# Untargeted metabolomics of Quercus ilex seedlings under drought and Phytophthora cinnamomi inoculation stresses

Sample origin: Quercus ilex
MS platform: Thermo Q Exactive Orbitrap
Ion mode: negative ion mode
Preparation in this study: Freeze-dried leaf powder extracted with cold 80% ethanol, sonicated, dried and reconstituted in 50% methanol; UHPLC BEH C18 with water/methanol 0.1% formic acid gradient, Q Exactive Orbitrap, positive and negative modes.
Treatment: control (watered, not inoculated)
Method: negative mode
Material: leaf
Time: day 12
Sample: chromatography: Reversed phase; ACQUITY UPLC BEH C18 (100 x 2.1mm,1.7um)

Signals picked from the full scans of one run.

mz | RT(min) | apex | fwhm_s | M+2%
117.9285 | 8.04 | 2.7e6 | 14 | -
769.1769 | 8.04 | 1.5e6 | 3 | 13
509.2385 | 8.04 | 1.5e6 | 3 | -
183.1388 | 8.04 | 9.1e5 | 3 | -
249.1105 | 8.05 | 2.2e6 | 3 | -
601.3225 | 8.07 | 4.2e6 | 5 | 8
327.2174 | 8.07 | 3.4e6 | 3 | -
310.1633 | 8.07 | 2.5e6 | 3 | -
78.9589 | 8.07 | 2.0e6 | 1 | -
571.2391 | 8.07 | 1.8e6 | 3 | -
511.2544 | 8.07 | 1.8e6 | 3 | 12
475.2885 | 8.08 | 4.5e6 | 4 | 4
549.2547 | 8.08 | 1.5e6 | 8 | -
597.1972 | 8.08 | 1.4e6 | 4 | -
493.2472 | 8.08 | 1.2e6 | 3 | -
739.1663 | 8.08 | 2.2e6 | 3 | 14
781.3467 | 8.11 | 1.6e6 | 4 | 18
763.3881 | 8.12 | 8.0e6 | 4 | 11
577.2861 | 8.12 | 4.1e6 | 4 | -
495.2444 | 8.12 | 1.3e6 | 3 | -
841.4587 | 8.13 | 6.4e6 | 3 | 13
841.1983 | 8.13 | 8.8e5 | 4 | 16
781.1768 | 8.13 | 1.8e6 | 3 | -
909.4462 | 8.13 | 1.4e6 | 3 | 15
539.2492 | 8.14 | 2.5e6 | 3 | -
599.3069 | 8.15 | 1.4e6 | 3 | -
587.2493 | 8.16 | 8.4e5 | 3 | -
513.2311 | 8.17 | 1.4e6 | 4 | -
78.9589 | 8.17 | 2.2e6 | 4 | -
797.1719 | 8.18 | 1.3e6 | 4 | 16
112.9812 | 8.18 | 2.7e6 | 3 | -
115.9205 | 8.19 | 4.4e6 | 19 | -
461.2391 | 8.19 | 1.7e6 | 4 | -
164.9568 | 8.20 | 8.8e6 | 52 | -
114.9339 | 8.20 | 1.2e6 | 204 | -
112.9817 | 8.22 | 2.7e6 | 6 | -
565.2860 | 8.22 | 1.1e6 | 3 | -
78.9589 | 8.23 | 2.0e6 | 2 | -
849.1643 | 8.24 | 1.1e6 | 6 | 13
117.9285 | 8.24 | 2.7e6 | 18 | -
443.2284 | 8.25 | 4.8e6 | 4 | -
841.4588 | 8.27 | 4.8e6 | 3 | 14
909.4462 | 8.27 | 1.1e6 | 3 | 20
405.2854 | 8.27 | 1.6e6 | 8 | -
695.4005 | 8.28 | 5.3e6 | 3 | 11
763.3888 | 8.28 | 1.9e6 | 3 | 11
78.9589 | 8.28 | 2.1e6 | 2 | -
711.3955 | 8.29 | 3.4e6 | 3 | 12
599.3069 | 8.29 | 1.7e6 | 3 | -
601.3226 | 8.30 | 2.1e6 | 3 | -
78.9589 | 8.31 | 2.2e6 | 2 | -
115.9206 | 8.31 | 3.9e6 | 4 | -
703.4266 | 8.33 | 1.2e6 | 3 | -
811.1873 | 8.33 | 1.1e6 | 3 | 17
99.9256 | 8.33 | 1.0e6 | 72 | -
113.0242 | 8.33 | 9.8e5 | 52 | -
331.2487 | 8.34 | 7.8e6 | 3 | 3
78.9589 | 8.34 | 2.2e6 | 3 | -
895.1700 | 8.34 | 1.7e6 | 3 | 21
399.2359 | 8.34 | 1.0e6 | 3 | -
112.9814 | 8.35 | 2.9e6 | 18 | -
783.1832 | 8.35 | 1.3e6 | 3 | -
549.2545 | 8.35 | 7.9e5 | 3 | -
77.2681 | 8.36 | 9.0e5 | 1 | -
693.3849 | 8.36 | 4.3e6 | 3 | -
329.2330 | 8.36 | 3.9e6 | 3 | -
761.3728 | 8.36 | 1.9e6 | 3 | -
89.0243 | 8.37 | 1.3e6 | 13 | -
579.3018 | 8.37 | 3.1e6 | 6 | 7
781.3467 | 8.37 | 3.0e6 | 4 | 19
747.3722 | 8.37 | 2.3e6 | 3 | 11
77.2695 | 8.37 | 1.9e6 | 2 | -
77.2685 | 8.37 | 1.4e6 | 3 | -
647.2894 | 8.37 | 8.1e5 | 3 | -
831.3757 | 8.38 | 1.7e6 | 3 | 12
685.3717 | 8.38 | 1.5e6 | 3 | 27
280.8980 | 8.38 | 9.9e5 | 125 | -
207.1389 | 8.38 | 9.5e5 | 3 | -
767.3309 | 8.38 | 8.9e5 | 3 | 20
481.1712 | 8.39 | 4.6e6 | 3 | 6
473.2728 | 8.39 | 2.7e6 | 3 | -
463.1608 | 8.39 | 2.2e6 | 3 | -
405.2854 | 8.40 | 7.4e6 | 3 | 3
78.9589 | 8.41 | 1.9e6 | 3 | -
839.1825 | 8.42 | 1.6e6 | 3 | 25
216.9282 | 8.43 | 9.8e5 | 88 | -
91.0036 | 8.44 | 4.4e6 | 70 | -
144.9232 | 8.44 | 2.5e6 | 60 | -
78.9589 | 8.44 | 2.1e6 | 2 | -
117.9285 | 8.45 | 2.7e6 | 29 | -
447.2599 | 8.45 | 2.2e6 | 3 | -
131.9442 | 8.47 | 1.5e6 | 62 | -
227.1651 | 8.47 | 1.8e6 | 3 | -
507.3512 | 8.47 | 1.0e6 | 3 | -
605.3309 | 8.47 | 8.0e5 | 3 | -
621.3464 | 8.48 | 3.9e6 | 3 | 6
693.3848 | 8.48 | 2.5e6 | 3 | -
857.4535 | 8.48 | 2.3e6 | 3 | 14
761.3726 | 8.48 | 1.3e6 | 3 | -
239.1287 | 8.48 | 1.4e6 | 3 | -
